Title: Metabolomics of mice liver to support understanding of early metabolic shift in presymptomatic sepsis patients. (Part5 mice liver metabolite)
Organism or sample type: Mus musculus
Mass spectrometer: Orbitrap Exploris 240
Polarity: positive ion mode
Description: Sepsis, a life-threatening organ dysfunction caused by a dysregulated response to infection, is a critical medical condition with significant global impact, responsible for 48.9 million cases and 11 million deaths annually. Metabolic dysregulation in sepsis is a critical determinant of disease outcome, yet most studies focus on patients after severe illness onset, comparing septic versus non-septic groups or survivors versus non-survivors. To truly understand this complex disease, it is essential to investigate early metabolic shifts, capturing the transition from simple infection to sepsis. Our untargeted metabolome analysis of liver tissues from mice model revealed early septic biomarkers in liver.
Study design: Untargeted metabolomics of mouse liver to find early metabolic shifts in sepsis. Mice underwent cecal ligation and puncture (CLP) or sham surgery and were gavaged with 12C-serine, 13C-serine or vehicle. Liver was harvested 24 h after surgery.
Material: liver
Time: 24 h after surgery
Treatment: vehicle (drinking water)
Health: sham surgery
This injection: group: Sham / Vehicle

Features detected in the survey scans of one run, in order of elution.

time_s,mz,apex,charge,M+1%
387,295.165,8.3e5,1,17
387,390.202,3.7e5,-,-
387,202.180,2.4e5,-,-
387,281.150,2.4e5,-,-
387,686.391,1.9e5,-,-
387,724.379,1.6e5,2,66
387,81.070,1.5e5,-,-
387,279.134,1.3e5,-,-
387,198.112,1.2e5,-,-
387,160.097,8.8e4,-,-
388,202.107,7.2e5,-,-
388,216.123,6.3e5,-,-
388,272.089,6.2e5,-,-
388,583.378,3.8e5,2,57
388,260.130,3.8e5,-,-
388,733.902,3.5e5,2,70
388,156.102,2.3e5,-,-
388,724.632,1.7e5,-,-
388,184.097,1.3e5,-,-
388,462.291,1.2e5,-,-
388,786.395,1.1e5,-,-
388,174.112,8.7e4,-,-
388,139.075,8.0e4,-,-
389,658.359,4.1e5,2,86
389,711.400,2.9e5,-,-
389,389.588,2.2e5,3,35
389,704.385,1.9e5,1,31
389,205.083,8.4e5,1,11
389,117.070,8.0e5,1,10
389,371.228,4.8e5,-,-
389,249.127,3.9e5,-,-
389,276.134,2.8e5,-,-
389,86.096,2.2e5,-,-
389,573.818,2.1e5,2,54
389,649.869,2.1e5,2,67
389,460.239,1.6e5,-,-
389,359.229,1.5e5,-,-
389,328.197,1.5e5,-,-
389,784.417,1.4e5,-,-
389,222.149,1.3e5,-,-
389,625.844,7.9e4,2,79
389,722.805,7.8e4,-,-
390,530.320,2.6e5,2,59
390,470.297,1.6e5,-,-
390,611.801,1.2e5,-,-
390,158.118,1.2e5,-,-
390,417.565,7.8e4,-,-
391,430.244,3.9e5,-,-
391,565.298,3.0e5,-,-
391,565.048,2.1e5,-,-
391,723.372,2.1e5,-,-
391,762.416,1.9e5,2,90
391,646.320,1.8e5,1,45
391,822.776,1.7e5,3,128
391,753.062,1.7e5,3,143
391,378.734,1.6e5,-,-
391,473.578,1.5e5,-,-
391,482.583,1.4e5,-,-
391,478.318,1.1e5,-,-
391,683.851,1.1e5,2,107
391,409.242,1.1e5,-,-
391,200.128,1.0e5,-,-
391,179.128,8.8e4,-,-
391,243.170,6.7e5,-,-
391,295.165,6.1e5,-,-
391,387.260,2.6e5,-,-
391,414.249,2.1e5,-,-
391,628.403,1.9e5,-,-
391,675.881,1.5e5,2,72
391,439.782,1.3e5,-,-
391,317.147,1.2e5,-,-
391,565.798,8.0e4,-,-
392,174.149,6.4e5,-,-
392,287.137,4.6e5,-,-
392,424.753,4.2e5,2,45
392,446.260,4.0e5,-,-
392,526.961,3.1e5,3,102
392,546.314,2.5e5,-,-
392,166.086,1.9e5,-,-
392,297.191,1.5e5,-,-
392,788.457,1.3e5,-,-
392,401.287,1.3e5,-,-
392,314.217,1.2e5,-,-
392,99.044,1.1e5,-,-
392,160.133,1.0e5,-,-
392,533.349,8.1e4,-,-
393,491.251,3.9e5,-,-
393,673.358,3.0e5,2,66
393,578.953,2.1e5,3,97
393,297.127,1.8e5,-,-
393,486.256,1.6e5,-,-
393,508.238,1.6e5,-,-
393,702.373,1.3e5,-,-
393,366.202,8.0e4,-,-
393,217.107,7.8e4,-,-
393,274.176,3.9e5,-,-
393,503.325,3.8e5,-,-
393,252.166,3.7e5,-,-
393,372.202,3.7e5,-,-
393,601.289,2.6e5,-,-
